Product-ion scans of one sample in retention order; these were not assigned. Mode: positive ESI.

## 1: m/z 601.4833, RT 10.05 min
164.9847:42 165.9853:7 179.0003:100 180.0012:17 180.9976:9 194.9958:12 195.9955:2 197.0106:3 249.0789:14 250.0799:3 263.0949:8 264.0945:3 417.2690:3 601.4852:32

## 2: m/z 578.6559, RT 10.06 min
97.1010:1 282.2845:3 296.3294:2 298.3422:4 397.1548:1 414.2693:2 479.2619:2 537.3063:3 558.3818:2 575.4059:2 575.5273:1 576.3782:6 576.8819:4 578.6578:100

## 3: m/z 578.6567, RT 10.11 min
83.0831:4 97.1087:2 102.0678:2 173.1552:1 282.2780:3 296.3326:2 375.2280:2 495.2599:2 537.3046:4 575.2769:2 576.3768:5 576.5382:3 576.8852:5 578.6581:100

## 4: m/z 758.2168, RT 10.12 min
73.0458:9 147.0659:47 149.0424:12 207.0303:14 221.0832:38 266.9966:12 281.0501:100 283.0495:15 326.9632:11 341.0161:42 355.0688:19 415.0351:23 429.0869:14 503.1019:18

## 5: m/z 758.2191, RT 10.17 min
147.0659:41 149.0464:16 207.0331:26 221.0839:47 281.0501:100 282.0505:30 326.9653:18 341.0170:51 342.0167:14 355.0683:23 357.0664:10 416.0377:19 429.0895:35 503.1064:26

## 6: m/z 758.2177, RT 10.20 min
147.0650:50 207.0307:26 221.0822:52 266.9980:21 281.0491:100 282.0521:34 283.0468:21 326.9643:17 341.0164:54 342.0174:20 355.0680:28 415.0329:26 429.0850:26 503.1057:19

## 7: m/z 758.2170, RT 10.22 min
73.0453:11 147.0652:38 207.0324:21 221.0834:32 266.9988:12 281.0506:100 326.9654:11 341.0189:42 342.0191:13 355.0705:24 415.0332:26 429.0848:15 430.0885:11 503.1067:16

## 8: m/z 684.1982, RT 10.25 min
73.0455:13 133.0852:11 147.0648:32 207.0322:40 221.0826:56 266.9976:25 281.0493:19 282.0495:9 341.0176:100 342.0175:29 355.0686:51 359.0277:12 400.9814:14 429.0854:65

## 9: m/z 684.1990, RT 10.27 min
73.0456:13 147.0645:44 149.0451:11 207.0309:29 221.0822:56 239.0931:11 266.9979:23 281.0497:31 341.0167:100 343.0147:13 355.0692:66 400.9827:21 429.0869:58 431.0850:16

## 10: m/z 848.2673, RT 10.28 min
73.0454:12 147.0668:13 207.0308:13 223.0622:19 266.9978:21 281.0494:46 297.0849:6 341.0170:47 355.0693:100 357.0671:23 371.0998:34 373.0957:11 429.0857:23 445.1182:12

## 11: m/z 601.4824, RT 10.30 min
164.9846:41 165.9843:7 166.9813:5 179.0005:100 180.0001:18 180.9979:8 194.9956:15 197.0108:5 249.0780:16 250.0798:4 263.0943:14 265.0887:2 417.2649:3 601.4825:62

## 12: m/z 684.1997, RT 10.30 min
73.0457:11 147.0645:36 207.0315:27 221.0829:58 222.0834:14 266.9981:19 281.0497:27 341.0167:100 342.0169:27 343.0161:16 355.0698:53 359.0258:15 400.9858:12 429.0864:47

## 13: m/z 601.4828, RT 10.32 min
164.9843:36 165.9853:5 166.9817:3 179.0005:100 180.0005:15 180.9971:11 194.9955:13 197.0115:3 249.0782:17 250.0789:3 263.0943:9 264.0964:4 267.0905:2 601.4824:37

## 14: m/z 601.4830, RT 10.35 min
164.9849:38 165.9849:8 166.9811:4 179.0004:100 179.9999:18 180.9974:10 194.9950:11 195.9959:3 197.0101:3 249.0786:20 250.0797:5 263.0944:12 417.2668:3 601.4844:59

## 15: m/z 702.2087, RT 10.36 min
73.0456:14 193.0166:24 207.0312:27 223.0624:67 266.9976:44 281.0496:81 282.0498:23 341.0162:52 343.0140:13 355.0685:100 371.1000:26 429.0878:15 461.3258:45 519.3143:14

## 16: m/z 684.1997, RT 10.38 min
73.0458:14 147.0652:34 207.0312:39 221.0836:55 222.0837:12 266.9980:24 281.0501:22 341.0170:100 342.0175:27 355.0689:41 356.0694:16 400.9837:13 429.0870:39 430.0874:17

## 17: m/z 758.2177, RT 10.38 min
147.0647:43 207.0315:24 221.0833:46 281.0509:100 282.0502:25 283.0471:13 326.9659:10 341.0169:36 342.0176:15 355.0691:31 415.0351:31 429.0881:19 430.0896:10 503.1058:12

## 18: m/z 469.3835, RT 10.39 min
85.1020:1 123.0400:1 137.0082:2 139.1496:1 149.1309:2 161.1343:2 201.1687:2 212.2392:2 230.2436:3 270.2408:3 281.3009:1 466.5224:2 467.3595:2 469.3854:100

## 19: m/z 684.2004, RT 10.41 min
73.0453:12 147.0648:32 207.0310:36 221.0838:61 266.9982:25 281.0503:27 341.0175:100 342.0169:29 355.0686:49 357.0674:13 359.0256:12 429.0878:49 430.0884:24 431.0848:12

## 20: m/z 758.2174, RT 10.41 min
147.0656:49 207.0311:22 221.0842:36 281.0504:100 282.0510:34 283.0480:18 326.9629:14 341.0162:57 342.0180:22 355.0689:32 415.0356:33 416.0349:13 429.0862:26 503.1069:27

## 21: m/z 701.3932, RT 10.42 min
135.0306:21 193.0160:53 207.0315:65 223.0624:92 267.0363:76 268.0354:30 269.0302:19 281.0505:79 283.0495:18 297.0819:22 355.0685:59 461.3288:100 462.3309:40 519.3157:23

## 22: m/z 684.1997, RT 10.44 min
73.0458:19 147.0654:39 207.0316:41 221.0836:61 266.9992:25 281.0505:25 341.0175:100 342.0179:35 343.0157:21 355.0694:44 359.0279:12 400.9840:13 429.0879:55 430.0875:18

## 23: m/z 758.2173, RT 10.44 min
147.0650:47 207.0301:22 221.0839:54 266.9994:15 281.0500:100 282.0503:24 299.0620:11 341.0159:66 355.0692:30 415.0354:22 429.0883:16 430.0890:13 503.1060:20 504.1055:15

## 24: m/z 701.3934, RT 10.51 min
135.0275:20 193.0152:58 207.0320:69 223.0631:100 225.0391:25 267.0346:65 268.0336:35 281.0492:68 282.0522:20 355.0698:60 371.1038:19 461.3309:47 462.3334:31 519.3201:35

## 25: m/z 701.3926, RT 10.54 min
193.0161:57 194.0164:18 207.0310:65 208.0316:15 223.0618:100 267.0356:50 281.0508:81 299.0587:28 355.0677:43 357.0635:22 371.0983:13 461.3289:68 520.3174:23 699.6656:14

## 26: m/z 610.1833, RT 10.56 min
73.0465:14 147.0646:18 179.0009:9 221.0823:46 222.0880:9 266.9993:44 268.9963:12 281.0524:31 355.0692:100 400.9847:22 415.0289:8 606.6879:51 607.6942:33 608.6152:16

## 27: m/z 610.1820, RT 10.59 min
147.0644:49 148.0630:10 221.0834:44 266.9985:56 281.0509:53 282.0515:16 299.0612:11 310.3130:11 355.0694:100 400.9846:17 537.3124:10 606.6926:71 607.6935:49 608.6130:11

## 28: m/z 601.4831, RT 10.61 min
164.9846:36 179.0005:100 180.0001:16 180.9965:12 194.9948:12 197.0091:4 219.0325:1 249.0788:13 250.0804:2 263.0941:7 417.2678:2 559.2941:11 560.2968:3 601.4850:28

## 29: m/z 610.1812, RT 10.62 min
73.0449:21 147.0662:14 221.0842:64 266.9984:40 281.0499:66 283.0478:20 355.0693:94 357.0670:46 400.9833:33 415.0364:17 489.0482:15 606.6888:100 607.6909:52 608.6108:37

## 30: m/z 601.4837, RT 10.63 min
164.9847:36 166.9817:6 179.0004:100 181.9969:2 194.9950:12 197.0105:4 198.0115:3 249.0781:20 263.0947:9 417.2657:3 538.3184:2 559.2928:21 560.2971:9 601.4843:49

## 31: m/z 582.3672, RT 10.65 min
117.0910:6 282.2779:7 298.3456:6 327.0769:20 397.1587:14 398.1544:11 467.2346:39 537.3125:98 538.3161:37 539.3135:15 578.6586:100 579.4717:6 579.6616:75 580.6663:22

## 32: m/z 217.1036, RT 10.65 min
83.0838:13 90.9755:3 112.0433:3 115.0086:4 135.9257:6 139.1464:6 152.1550:3 156.1739:16 157.1577:29 158.1629:6 199.1045:3 214.2508:7 215.1244:11 217.1034:100

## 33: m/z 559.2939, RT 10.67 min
95.0846:17 147.1129:10 282.2774:100 299.3049:23 310.3096:97 327.3412:20 469.2369:8 480.0857:14 539.3079:8 556.1247:11 556.4778:9 557.1306:13 557.4400:75 559.2950:95

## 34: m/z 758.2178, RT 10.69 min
147.0653:27 207.0323:20 221.0840:35 281.0502:100 283.0478:13 299.0609:13 326.9671:12 341.0178:38 355.0714:34 400.9857:9 415.0367:23 416.0351:16 429.0884:19 503.1060:21

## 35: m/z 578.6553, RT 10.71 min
97.1024:2 111.1144:3 282.2791:3 296.3242:2 327.3314:3 352.3492:2 467.2299:5 537.3137:13 538.3203:3 575.4127:6 576.3806:7 576.5455:8 576.8804:5 578.6580:100

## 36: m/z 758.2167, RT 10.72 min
73.0469:15 147.0657:53 207.0307:33 221.0828:47 281.0504:100 295.0997:9 299.0623:14 326.9645:14 341.0164:43 355.0695:33 415.0342:30 417.0334:12 429.0916:16 503.1093:22

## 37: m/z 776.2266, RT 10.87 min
73.0462:11 147.0652:16 207.0320:8 223.0633:25 266.9994:25 281.0510:47 297.0811:9 341.0171:39 355.0693:100 359.0248:5 372.1007:13 429.0855:19 445.1186:6 503.1128:6

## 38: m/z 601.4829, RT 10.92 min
164.9848:41 179.0009:100 180.0005:15 180.9979:10 194.9959:10 197.0103:5 210.9920:2 249.0786:20 250.0781:3 251.0764:3 263.0947:11 281.1059:2 417.2645:2 601.4852:42

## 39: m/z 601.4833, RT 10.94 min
164.9847:41 165.9851:6 179.0008:100 180.0004:16 180.9989:9 181.9981:2 194.9949:11 197.0112:2 249.0781:12 263.0952:7 265.0893:2 281.1101:1 417.2673:2 601.4852:25

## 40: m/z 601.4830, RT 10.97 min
164.9854:41 166.9814:5 179.0008:100 180.0006:18 180.9987:11 181.9798:2 194.9960:13 197.0112:4 249.0788:13 250.0797:2 263.0934:8 267.0887:2 417.2643:3 601.4848:27

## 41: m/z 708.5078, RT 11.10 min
384.1387:3 439.2038:18 495.2664:85 496.2689:29 551.3275:96 607.3916:100 609.3909:8 663.4529:95 664.4554:38 691.6098:2 705.3727:4 705.5970:5 706.3732:4 708.5092:3

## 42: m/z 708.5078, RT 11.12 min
383.1387:3 439.2037:18 495.2653:82 496.2687:24 551.3267:98 553.3328:6 607.3898:100 608.3945:38 663.4523:86 664.4586:37 665.4595:10 705.5864:4 706.4771:2 708.4984:3

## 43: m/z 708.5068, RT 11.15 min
383.1434:2 439.2000:17 495.2649:96 496.2708:28 551.3281:100 552.3282:33 607.3887:91 608.3952:43 646.7211:2 663.4522:93 664.4559:42 705.6040:4 706.4796:3 708.5123:5

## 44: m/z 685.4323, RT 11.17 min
147.0649:1 207.0312:1 223.0621:2 281.0510:2 341.0171:3 342.0191:1 355.0718:1 495.2646:3 496.2678:5 552.3330:5 608.3947:3 664.4534:3 665.4576:2 685.4344:100

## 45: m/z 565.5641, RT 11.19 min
85.0992:3 147.0488:3 177.1143:3 181.0817:3 282.2783:100 298.3411:3 299.3038:24 301.3163:3 308.2939:5 310.3113:97 327.3367:24 562.5289:4 563.5239:5 565.5638:12

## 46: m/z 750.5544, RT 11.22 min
85.0991:4 88.1116:100 90.0935:5 139.0792:4 151.1449:4 178.9971:5 231.1579:3 305.8789:5 343.2220:5 467.8075:4 640.4238:3 682.4308:3 747.5580:7 750.5483:3

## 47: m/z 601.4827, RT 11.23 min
164.9848:33 179.0009:100 180.0013:15 180.9981:8 181.9772:2 194.9955:11 197.0103:3 205.0173:1 219.0329:2 249.0784:13 263.0940:9 281.1051:1 417.2616:3 601.4855:29

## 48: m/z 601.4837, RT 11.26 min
164.9845:33 165.9832:7 166.9815:4 179.0007:100 180.9982:8 181.9986:2 194.9946:11 197.0096:3 249.0780:12 251.0772:3 263.0938:8 281.1032:1 417.2673:2 601.4861:30

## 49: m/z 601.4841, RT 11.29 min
164.9845:43 165.9844:5 179.0005:100 180.0001:13 180.9968:10 181.9917:2 194.9948:11 197.0100:4 219.0349:1 249.0791:10 263.0953:7 267.0900:2 417.2701:3 601.4836:28

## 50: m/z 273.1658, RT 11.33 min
97.0994:3 133.0849:4 139.1143:3 166.0855:3 176.0622:2 210.1762:2 212.2292:4 213.2417:3 226.2136:2 230.1404:3 256.2616:6 270.3150:9 271.1503:21 273.1659:100

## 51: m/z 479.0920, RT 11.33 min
198.1824:5 217.0173:10 226.2164:59 227.2175:9 243.2424:17 254.2467:5 282.2777:36 293.0433:15 294.0495:6 310.3074:5 370.0778:5 402.0547:47 476.3510:5 479.0928:100

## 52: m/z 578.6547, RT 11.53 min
88.1114:3 282.2763:6 283.2608:2 299.3063:7 311.3160:4 313.3181:2 322.2678:3 324.2888:7 467.2397:3 537.3142:3 575.4119:3 576.3809:6 576.8792:4 578.6592:100

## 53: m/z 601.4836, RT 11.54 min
164.9848:38 179.0010:100 180.9985:11 181.9810:1 193.0161:1 194.9964:12 197.0118:4 249.0791:15 250.0798:4 263.0944:8 265.0906:1 417.2656:1 599.5156:1 601.4837:28

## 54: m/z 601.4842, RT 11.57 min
164.9845:43 165.9847:7 166.9823:4 179.0004:100 180.9978:11 181.9777:2 194.9952:11 197.0110:4 249.0786:14 263.0948:8 265.0944:1 267.0866:1 417.2647:2 601.4834:23

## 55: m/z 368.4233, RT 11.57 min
60.0798:4 101.0581:4 121.0660:2 123.0393:2 185.0410:41 217.0150:8 230.1103:4 246.0467:2 262.0793:15 294.0543:50 295.0568:14 296.0473:4 324.3229:11 368.4241:100

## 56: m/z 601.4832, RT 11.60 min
164.9844:42 179.0007:100 180.0015:16 180.9973:11 181.9991:3 194.9958:16 197.0098:5 205.0159:2 249.0787:16 263.0943:8 267.0911:2 417.2639:2 598.6234:2 601.4832:34

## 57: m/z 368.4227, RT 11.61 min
71.0835:2 93.0655:2 107.0855:3 171.0255:3 185.0415:32 217.0094:4 253.1405:2 262.0801:6 268.2603:4 294.0531:64 295.0559:6 324.3271:12 325.3292:4 368.4237:100

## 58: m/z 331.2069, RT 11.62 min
71.0824:7 91.0530:24 109.0993:9 119.0858:13 136.1227:9 167.0893:6 219.9934:9 234.1163:6 240.2685:16 268.2986:12 298.2525:8 327.3805:9 329.1888:15 331.2098:100

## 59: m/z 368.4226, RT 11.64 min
77.0365:2 109.0993:3 133.1000:2 185.0411:22 217.0154:6 230.1202:2 262.0757:7 266.9943:2 269.2841:2 294.0529:64 296.0551:4 324.3257:14 325.3243:3 368.4243:100

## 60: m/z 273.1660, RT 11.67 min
83.0828:6 97.1015:5 133.1091:2 168.0104:2 175.1444:3 212.2329:4 231.1220:4 253.1381:2 254.2447:5 256.2625:2 258.1478:7 270.3135:7 271.1524:9 273.1671:100

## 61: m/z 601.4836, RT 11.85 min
164.9850:46 166.9817:4 179.0006:100 180.9976:11 181.9793:3 194.9944:14 197.0092:4 205.0131:1 249.0780:21 263.0952:9 267.0896:2 283.2665:1 417.2672:3 601.4827:27

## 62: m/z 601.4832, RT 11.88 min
164.9844:29 165.9848:6 166.9826:5 179.0007:100 180.9981:10 181.9793:2 194.9961:10 197.0099:4 249.0794:16 263.0947:14 264.0955:3 265.0935:2 417.2629:1 601.4851:30

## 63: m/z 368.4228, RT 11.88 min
60.0814:4 95.0856:2 121.0975:2 133.0129:2 185.0403:34 217.0142:2 262.0788:7 267.0007:3 294.0537:52 324.3247:9 325.3288:4 326.3302:3 365.1353:3 368.4249:100

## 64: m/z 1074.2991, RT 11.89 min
147.0657:8 207.0309:6 223.0623:9 266.9962:11 281.0512:44 299.0634:5 341.0165:40 355.0691:100 371.1017:40 372.1029:17 415.0361:6 429.0899:25 431.0894:14 445.1205:16

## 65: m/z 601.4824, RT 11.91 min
164.9846:42 165.9841:4 166.9834:3 179.0007:100 180.0009:12 180.9980:10 194.9954:11 197.0107:3 249.0797:9 250.0782:3 263.0949:6 281.1035:2 417.2660:3 601.4860:26

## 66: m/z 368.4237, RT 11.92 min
60.0774:4 69.0688:2 114.0904:2 165.0879:3 185.0407:38 217.0119:5 230.1057:2 261.0735:9 266.9977:3 284.2964:3 294.0523:86 324.3263:18 325.3330:3 368.4248:100

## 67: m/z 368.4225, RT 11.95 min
60.0816:5 121.0629:3 135.1129:2 152.0614:3 163.1431:2 185.0402:29 217.0142:3 262.0796:7 294.0529:49 294.2438:2 295.0574:13 324.3246:13 325.3279:3 368.4251:100

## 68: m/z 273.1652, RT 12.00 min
106.0834:3 119.0875:2 135.1129:2 160.1687:2 172.0913:2 213.2196:3 218.1541:2 230.1415:4 232.1248:2 258.1501:4 269.2936:3 270.3147:3 271.1532:17 273.1675:100

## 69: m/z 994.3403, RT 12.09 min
223.0633:30 266.9992:34 281.0504:30 293.1431:33 341.0170:63 351.1304:26 355.0693:100 371.1031:31 372.1051:20 425.1483:43 427.1416:20 429.0887:32 441.1813:26 499.1673:20

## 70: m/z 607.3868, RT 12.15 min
166.9803:13 178.9990:14 180.9961:30 281.0591:5 327.0776:16 355.0691:7 397.1552:31 467.2328:54 537.3138:100 539.3186:6 603.4815:15 604.5358:5 605.4154:9 607.3892:8

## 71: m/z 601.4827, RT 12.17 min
164.9846:39 179.0003:100 194.9937:16 211.9909:2 249.0785:22 251.0729:2 252.0753:1 263.0950:10 267.0852:2 281.1048:2 417.2677:5 467.2343:2 537.3137:5 601.4819:40

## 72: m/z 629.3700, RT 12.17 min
111.1186:4 137.1331:4 166.0897:4 221.1542:4 283.2672:8 355.0681:5 379.3286:4 468.2454:5 538.3188:14 608.4003:7 626.5721:5 626.6584:6 627.5303:5 629.3717:100

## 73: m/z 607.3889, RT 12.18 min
112.1182:11 166.9822:19 180.9984:32 251.0464:10 265.0934:11 282.2810:15 310.3074:14 397.1545:30 467.2340:64 537.3110:100 603.4811:30 604.4877:31 605.4200:18 607.3890:23

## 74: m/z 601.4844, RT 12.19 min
164.9856:39 166.9803:3 179.0008:100 180.0005:14 180.9966:7 194.9960:10 197.0098:5 249.0790:13 250.0798:4 263.0944:10 265.0900:2 467.2313:2 537.3142:2 601.4834:26

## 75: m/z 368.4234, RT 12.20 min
60.0774:2 150.1189:2 163.1469:2 185.0416:28 217.0086:2 230.1070:2 256.2627:2 262.0768:11 268.2660:4 281.0580:2 294.0521:45 324.3277:8 325.3242:3 368.4251:100

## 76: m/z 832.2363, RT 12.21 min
147.0655:31 149.0438:6 207.0310:17 221.0835:51 223.0785:9 267.0001:22 281.0500:43 341.0182:7 355.0694:100 357.0671:16 401.9866:6 415.0332:16 429.0865:11 503.1055:8

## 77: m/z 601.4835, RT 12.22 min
164.9850:43 165.9851:4 179.0005:100 180.0008:20 180.9985:10 194.9960:14 197.0103:5 249.0784:14 263.0950:10 267.0888:2 417.2638:3 598.6221:2 599.5299:2 601.4833:35

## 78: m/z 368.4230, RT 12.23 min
88.0741:3 102.0916:2 116.1068:2 152.0634:2 185.0411:33 196.9931:2 217.0169:3 262.0776:7 263.0842:2 268.2616:2 294.0533:43 296.0488:8 324.3255:10 368.4238:100

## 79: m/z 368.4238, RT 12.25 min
60.0787:3 71.0837:2 85.1007:4 184.0355:5 185.0414:42 218.0190:3 262.0779:8 268.2642:2 283.2610:2 294.0517:56 310.3077:2 324.3286:7 366.1237:2 368.4236:100

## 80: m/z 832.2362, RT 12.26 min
73.0448:9 147.0654:28 149.0431:7 207.0327:8 221.0837:50 266.9990:17 281.0502:58 326.9680:9 341.0173:16 355.0685:100 359.0280:6 369.1227:8 415.0359:16 429.0886:12

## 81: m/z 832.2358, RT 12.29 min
73.0452:8 147.0656:25 149.0444:8 207.0318:23 221.0843:42 266.9981:19 281.0507:58 326.9669:12 341.0192:19 355.0695:100 400.9853:13 415.0339:16 429.0894:12 503.0997:6

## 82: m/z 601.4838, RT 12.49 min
164.9849:51 166.9822:5 179.0005:100 194.9948:12 197.0098:4 249.0800:26 263.0949:19 431.2735:4 507.5551:6 559.2901:9 598.3974:5 598.6238:7 598.9012:4 601.4866:57

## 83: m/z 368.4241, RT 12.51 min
101.0582:2 109.0993:2 121.0639:3 152.0610:2 184.0329:7 185.0413:47 186.0443:8 203.0547:2 217.0123:7 262.0812:7 294.0537:57 295.0556:9 324.3266:14 368.4246:100

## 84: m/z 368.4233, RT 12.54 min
80.9459:2 85.1000:2 95.0863:2 184.0352:4 185.0410:26 203.0514:2 217.0140:4 261.0721:5 262.0803:7 283.2626:5 294.0531:36 324.3254:19 325.3306:6 368.4237:100

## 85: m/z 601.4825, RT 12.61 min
164.9843:35 179.0002:100 180.9970:8 181.9959:3 194.9961:15 249.0794:16 263.0936:13 267.0904:5 333.1719:3 417.2586:4 449.2908:4 557.4897:3 598.4061:5 601.4855:51

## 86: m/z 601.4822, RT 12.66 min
161.1481:3 164.9854:37 165.9862:4 179.0002:100 194.9949:15 197.0083:4 249.0773:17 251.0833:3 263.0927:14 264.0964:4 265.0735:5 432.2906:3 480.6683:3 601.4846:56

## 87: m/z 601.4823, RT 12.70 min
117.9620:4 164.9843:52 179.0002:100 194.9957:13 197.0142:4 205.0182:5 210.9869:4 249.0776:33 263.0951:17 283.0943:4 334.8177:4 417.2705:6 431.2862:4 601.4825:66

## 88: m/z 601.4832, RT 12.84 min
71.0848:7 164.9843:53 178.9999:100 180.9961:9 194.9923:13 198.0114:7 249.0800:29 263.0959:13 281.0983:7 322.0384:5 385.2778:5 419.2731:9 486.6647:5 601.4843:62

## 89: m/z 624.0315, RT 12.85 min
331.9523:1 393.9700:2 413.9772:1 415.9717:2 455.9864:2 475.9935:3 477.9886:5 540.0054:12 541.0073:2 558.0157:4 622.0289:100 624.0312:2

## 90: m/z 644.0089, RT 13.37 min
115.9611:9 141.0222:9 336.1768:9 360.1777:10 432.3000:9 446.0800:9 479.0580:9 489.3635:10 505.1559:9 536.3694:11 546.5132:10 573.0071:9 622.0313:10 644.0074:100

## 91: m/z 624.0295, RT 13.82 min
331.9529:2 351.9591:1 393.9692:2 413.9754:1 415.9731:2 455.9871:3 475.9937:2 477.9882:4 540.0051:12 541.0076:2 558.0151:4 622.0294:100 624.0313:2

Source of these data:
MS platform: impact
Run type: standard
Data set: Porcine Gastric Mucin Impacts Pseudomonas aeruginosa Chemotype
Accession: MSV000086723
